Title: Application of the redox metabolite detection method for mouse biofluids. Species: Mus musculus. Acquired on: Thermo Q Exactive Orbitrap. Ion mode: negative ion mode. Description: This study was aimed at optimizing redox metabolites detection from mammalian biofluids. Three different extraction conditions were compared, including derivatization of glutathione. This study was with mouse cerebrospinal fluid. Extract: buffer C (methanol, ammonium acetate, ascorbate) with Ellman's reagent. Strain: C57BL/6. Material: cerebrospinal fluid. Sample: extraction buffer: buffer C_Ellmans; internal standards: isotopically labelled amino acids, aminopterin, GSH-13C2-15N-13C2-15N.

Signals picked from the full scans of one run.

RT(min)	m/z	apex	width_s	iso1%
5.21	394.950	4.0e6	3	16
5.21	395.033	2.9e6	3	-
5.21	154.003	2.2e7	24	5
5.21	89.029	2.1e7	6	-
5.21	259.991	1.3e7	15	11
5.21	197.996	1.2e7	13	-
5.21	394.959	9.0e6	3	15
5.21	169.998	7.3e6	15	-
5.21	257.980	5.5e6	3	-
5.24	275.022	1.2e7	13	13
5.24	363.005	1.1e7	11	15
5.24	272.011	5.4e6	11	14
5.26	228.020	1.3e7	11	11
5.26	229.994	9.3e6	13	13
5.26	790.967	7.2e6	10	-
5.29	89.027	2.5e7	6	-
5.31	94.983	3.1e6	7	-
5.33	257.990	9.4e7	15	14
5.33	395.981	2.6e7	9	-
5.33	306.995	1.4e7	9	13
5.33	396.973	1.3e7	9	16
5.33	394.964	1.0e7	3	17
5.33	395.005	4.2e6	3	17
5.36	89.027	2.7e7	4	-
5.39	89.027	2.6e7	4	4
5.43	89.028	2.7e7	4	3
5.46	275.025	4.6e6	3	-
5.48	394.974	1.8e8	4	17
5.48	306.992	1.5e7	4	13
5.48	258.991	1.0e7	3	-
5.48	138.989	9.6e6	4	-
5.48	229.992	7.3e6	4	13
5.48	152.992	7.1e6	4	18
5.48	259.983	6.4e6	6	-
5.48	228.018	3.6e6	3	14
5.48	129.022	3.1e6	4	-
5.53	89.028	2.4e7	6	-
5.56	129.024	3.0e6	9	-
5.58	394.981	2.7e8	5	17
5.58	257.992	1.4e8	3	13
5.58	306.997	2.9e7	3	12
5.58	89.028	2.6e7	6	-
5.58	790.971	2.3e7	6	35
5.58	138.991	1.9e7	6	6
5.58	229.996	1.4e7	3	11
5.58	152.995	9.9e6	6	8
5.58	197.994	9.2e6	13	7
5.58	169.998	7.3e6	6	7
5.58	426.954	4.5e6	4	16
5.58	350.989	3.0e6	3	15
5.63	89.027	2.3e7	6	-
5.76	89.029	2.3e7	4	4
5.76	395.012	6.4e6	3	-
5.76	394.958	4.3e6	5	15
5.76	395.003	3.0e6	3	15
5.80	89.027	1.9e7	9	4
5.83	197.993	6.4e6	13	-
5.83	365.004	3.8e6	13	13
5.85	394.963	1.6e7	6	-
5.85	257.981	5.6e6	4	-
5.85	394.954	3.1e6	5	-
5.90	395.002	7.7e6	3	17
5.93	89.028	1.1e7	6	-
5.93	396.978	8.0e6	4	-
5.93	138.992	3.0e6	6	-
5.95	257.990	2.4e7	6	-
5.95	395.980	2.1e7	10	-
5.95	396.972	1.0e7	12	-
5.95	306.995	1.0e7	6	12
5.95	426.950	2.8e6	10	14
6.00	365.002	6.0e6	12	-
6.00	89.027	8.2e6	4	-
6.02	394.950	6.2e6	3	-
6.02	395.011	3.8e6	4	-
6.05	197.989	5.6e6	10	-
6.05	89.026	5.0e6	9	-
6.08	153.999	7.3e6	10	-
6.08	790.953	5.3e6	10	39
6.10	394.971	1.1e8	10	17
6.10	257.985	1.8e7	7	15
6.10	306.990	8.7e6	10	13
6.13	129.021	1.3e7	16	-
6.13	233.034	2.9e6	21	-
6.15	391.039	3.0e6	13	-
6.23	173.012	5.2e6	25	-
6.23	147.032	3.5e6	12	-
6.29	394.974	1.4e8	5	16
6.29	257.987	2.0e7	5	13
6.29	306.992	1.1e7	5	12
6.29	426.947	3.2e6	5	14
6.30	790.960	8.3e6	4	35
6.32	365.000	4.9e7	6	16
6.32	274.007	8.6e6	6	12
6.37	129.022	1.2e7	12	5
6.37	191.023	8.7e6	51	-
6.37	147.033	3.7e6	21	-
6.45	124.994	1.3e7	11	2
6.57	394.973	2.2e8	3	16
6.57	257.986	6.1e7	3	13
6.57	306.991	1.9e7	3	12
6.57	154.000	1.6e7	6	6
6.57	790.956	1.0e7	6	34
6.57	138.988	7.6e6	6	-
6.57	426.945	6.1e6	3	16
6.57	229.991	6.1e6	3	11
6.57	152.992	5.6e6	6	13
6.57	169.995	4.5e6	6	-
6.57	94.983	2.9e6	9	-
6.82	394.974	9.6e7	6	16
6.82	257.987	1.6e7	6	12
6.82	306.992	8.0e6	6	13
6.82	790.958	4.2e6	6	36
6.87	94.983	2.8e6	6	-
6.92	394.973	8.8e7	3	17
6.92	257.986	1.7e7	3	13
6.92	306.991	7.7e6	3	11
7.05	257.984	1.3e7	3	13
7.05	306.988	6.4e6	3	11
7.05	396.964	6.1e6	3	-
7.05	790.949	3.6e6	6	34
7.07	94.982	2.8e6	8	-
7.15	257.987	8.3e6	3	14
7.15	154.000	5.5e6	4	-
7.15	790.958	2.9e6	6	37
7.15	94.982	2.9e6	6	-
7.20	94.982	2.9e6	6	-
7.25	94.983	3.1e6	6	-
7.27	394.973	9.5e7	3	17
7.27	257.986	1.9e7	3	12
7.27	306.991	8.7e6	3	12
7.27	790.957	4.4e6	6	33
7.35	105.021	4.7e6	17	3
7.35	94.983	2.9e6	8	-
7.40	394.974	6.1e7	5	16
7.40	257.987	9.8e6	3	11
7.40	306.992	5.4e6	5	11
7.47	94.982	2.8e6	6	-
7.49	365.998	9.3e6	23	15
7.50	197.990	1.0e7	118	-
7.52	394.968	6.9e7	3	16
7.52	257.983	1.4e7	3	14
7.52	306.988	6.2e6	3	12
7.52	790.948	3.3e6	4	33
7.62	394.969	1.1e8	4	17
7.62	257.984	2.1e7	3	13
7.62	306.988	9.6e6	4	12
7.62	790.949	5.3e6	6	35
7.62	138.987	2.8e6	6	-
7.73	394.971	7.7e7	3	16
7.73	257.985	9.2e6	3	12
7.73	306.990	6.5e6	3	12
7.73	790.954	3.1e6	6	35
7.88	394.968	1.7e8	3	16
7.88	257.983	2.5e7	3	13
7.88	306.987	1.4e7	3	12
7.88	153.998	1.2e7	9	6
7.88	790.948	1.2e7	6	33
7.88	152.990	3.7e6	6	-
7.88	138.987	3.5e6	6	-
7.88	169.993	2.9e6	6	7
7.90	135.031	6.6e6	6	-
7.97	163.026	4.4e6	15	6
7.97	173.011	3.8e6	22	6
8.00	226.998	1.3e7	21	7
8.00	129.020	3.7e6	24	-
8.02	165.042	8.5e6	16	6
8.05	135.031	2.0e7	9	-
8.05	145.015	1.0e7	4	-
8.07	394.967	1.1e8	4	16
8.07	306.987	1.0e7	4	12
8.07	257.983	9.7e6	3	14
8.07	790.945	8.1e6	4	32
8.10	279.056	5.7e6	12	7
8.10	129.021	3.6e6	9	-
8.17	145.016	2.9e7	7	6
8.17	191.022	3.6e6	7	-
8.30	394.972	8.7e7	3	17
8.30	154.000	7.6e6	6	-
8.30	306.990	7.6e6	3	12
8.30	257.986	7.5e6	3	14
8.30	790.955	4.5e6	4	38
8.37	145.015	1.4e7	8	-
8.45	394.968	1.6e8	3	17
8.45	257.983	1.6e7	3	14
8.45	306.987	1.5e7	3	12
8.45	153.998	1.2e7	6	6
8.45	790.946	7.4e6	6	34
8.45	426.940	3.1e6	3	18
8.47	129.021	3.2e6	21	-
8.55	145.015	5.2e6	16	6
8.57	394.969	1.3e8	3	17
8.57	257.983	1.4e7	3	13
8.57	306.988	1.2e7	3	12
8.57	197.988	1.1e7	43	-
8.72	394.967	1.1e8	4	16
8.72	257.983	8.6e6	3	13
8.72	153.998	8.6e6	21	-
8.72	306.987	8.4e6	4	11
8.72	790.946	6.2e6	4	37
8.72	129.020	4.2e6	15	-
